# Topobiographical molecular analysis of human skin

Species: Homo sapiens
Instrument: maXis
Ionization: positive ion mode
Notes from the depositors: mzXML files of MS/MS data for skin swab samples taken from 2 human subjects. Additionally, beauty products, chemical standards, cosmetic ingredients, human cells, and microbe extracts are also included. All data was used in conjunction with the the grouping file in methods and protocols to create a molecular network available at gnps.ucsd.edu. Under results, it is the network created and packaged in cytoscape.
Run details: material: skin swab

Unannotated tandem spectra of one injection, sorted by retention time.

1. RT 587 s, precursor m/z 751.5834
117.090 12
173.153 14
243.939 6
327.766 8
330.243 6
378.274 7
405.322 11
423.821 6
487.330 7
553.871 6
596.559 8
669.453 8
683.962 7
709.386 8
710.391 5
714.039 7
714.546 12
715.073 12
716.516 6
718.428 7
727.510 14
728.006 9
743.129 8
747.538 5
747.944 6
748.045 5
748.158 7
748.562 14
749.049 6
749.298 7
749.383 5
749.566 6
750.072 5
751.575 100

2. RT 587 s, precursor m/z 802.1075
115.110 15
157.118 16
173.153 20
233.174 13
291.232 9
545.369 11
722.548 50
723.055 55
723.558 37
724.054 10
724.567 11
725.027 73
725.531 61
726.031 19
727.312 9
727.507 100
728.007 69
728.122 16
728.512 39
729.009 33
729.522 12
735.498 18
735.884 9
735.985 14
736.495 17
769.991 10
770.505 10
779.480 10
793.077 10
798.973 13
799.073 18
799.484 21
799.563 11
799.978 13
800.475 11
802.100 61

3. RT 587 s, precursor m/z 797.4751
101.055 4
114.054 4
115.111 8
157.117 6
174.156 4
216.162 4
241.213 7
327.215 4
331.248 4
354.841 4
371.243 6
467.844 4
514.312 4
590.495 4
683.957 4
685.581 4
699.456 4
716.606 4
720.061 4
722.524 4
723.050 4
725.026 6
725.544 4
726.390 5
727.441 4
727.508 100
728.010 73
728.122 4
728.513 19
729.007 15
729.510 7
758.480 4
762.010 4
780.679 4
795.493 13
797.468 10

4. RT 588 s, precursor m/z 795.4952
99.081 4
117.093 5
157.121 7
160.112 5
221.145 6
241.217 5
309.242 5
328.918 5
365.135 4
386.794 5
487.321 6
543.694 4
547.353 5
550.451 5
722.555 8
725.008 6
726.744 4
727.398 4
727.507 88
727.623 6
728.010 100
728.510 50
728.927 4
729.012 21
729.500 5
733.954 5
735.492 8
737.697 5
745.493 5
790.744 4
791.935 4
792.479 4
792.592 6
793.093 8
793.569 5

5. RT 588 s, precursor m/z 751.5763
115.113 4
117.090 6
173.116 3
173.152 11
174.158 4
176.129 3
231.196 4
233.172 7
289.247 3
291.218 3
298.729 3
301.722 3
305.099 3
357.291 3
365.789 3
414.811 3
422.357 3
472.858 3
539.451 3
714.039 4
714.535 4
715.031 4
717.025 5
718.374 3
727.509 10
743.055 6
743.565 4
747.514 3
748.043 3
748.558 5
748.647 4
749.052 4
750.063 4
751.572 100

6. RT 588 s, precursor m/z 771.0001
115.112 6
159.143 6
184.131 7
191.014 6
236.169 7
250.061 6
415.273 6
490.327 6
548.368 8
632.845 6
660.933 7
705.573 6
714.521 7
717.964 6
720.110 6
727.503 100
727.896 5
727.934 6
728.006 85
728.511 30
728.701 6
728.999 15
729.519 10
729.990 8
735.493 11
735.998 22
736.497 14
744.468 6
745.976 7
755.001 6
764.218 7
768.080 6
768.556 6
769.040 6
769.486 10
770.996 34

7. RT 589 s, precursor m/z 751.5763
99.079 2
115.111 8
117.091 5
118.093 3
173.153 12
174.157 2
175.130 3
231.196 5
232.201 2
280.897 2
298.739 3
327.747 2
328.262 2
356.780 2
387.283 2
485.347 2
546.344 2
569.932 2
589.437 2
709.373 2
714.035 3
714.546 4
728.004 3
744.038 2
744.082 3
747.542 3
748.038 3
748.559 2
749.040 4
749.515 3
749.559 2
751.575 100

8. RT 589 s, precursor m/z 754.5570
115.073 2
115.110 14
117.089 5
173.152 14
175.133 3
227.202 3
231.197 5
289.225 2
369.258 3
453.349 2
487.316 3
715.039 3
726.882 2
727.511 7
728.005 9
728.513 3
743.060 6
743.562 7
744.075 3
744.556 4
750.548 3
750.777 2
751.093 4
751.572 100
752.074 95
752.574 46
752.821 4
754.552 45

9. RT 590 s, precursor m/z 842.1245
108.085 3
115.110 14
117.090 13
173.152 20
174.154 4
175.131 4
231.196 9
234.181 5
289.237 4
290.234 3
347.273 5
371.241 5
429.280 3
727.507 12
728.005 11
728.500 8
735.986 4
738.494 5
770.001 5
771.012 6
830.122 5
831.619 4
838.080 3
838.465 3
838.636 69
839.136 100
839.640 53
839.958 6
840.144 31
840.422 4
842.115 44

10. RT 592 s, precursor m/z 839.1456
115.110 9
116.117 5
117.090 8
145.128 2
158.122 2
173.153 17
174.156 6
175.132 4
176.132 3
231.194 7
233.172 4
248.190 2
255.148 3
270.216 2
289.237 4
294.947 3
311.221 3
370.274 3
568.926 3
728.006 5
729.007 3
735.500 3
754.542 3
830.117 3
830.671 2
835.665 3
837.206 2
837.643 5
839.137 100

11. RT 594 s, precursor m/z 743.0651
115.109 12
117.089 11
138.107 8
173.152 41
175.130 15
231.195 14
233.173 15
234.175 8
251.197 8
254.714 11
257.925 9
269.717 17
270.214 16
272.197 10
289.234 14
291.216 12
298.740 9
299.240 11
299.754 10
301.218 9
327.760 15
328.262 18
328.763 9
337.106 8
337.263 9
347.281 11
356.779 20
384.296 9
472.880 10
571.941 9
620.457 9
629.503 9
733.609 9
739.549 21
740.036 16
743.058 100

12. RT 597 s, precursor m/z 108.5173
90.902 22
99.012 100
105.845 26
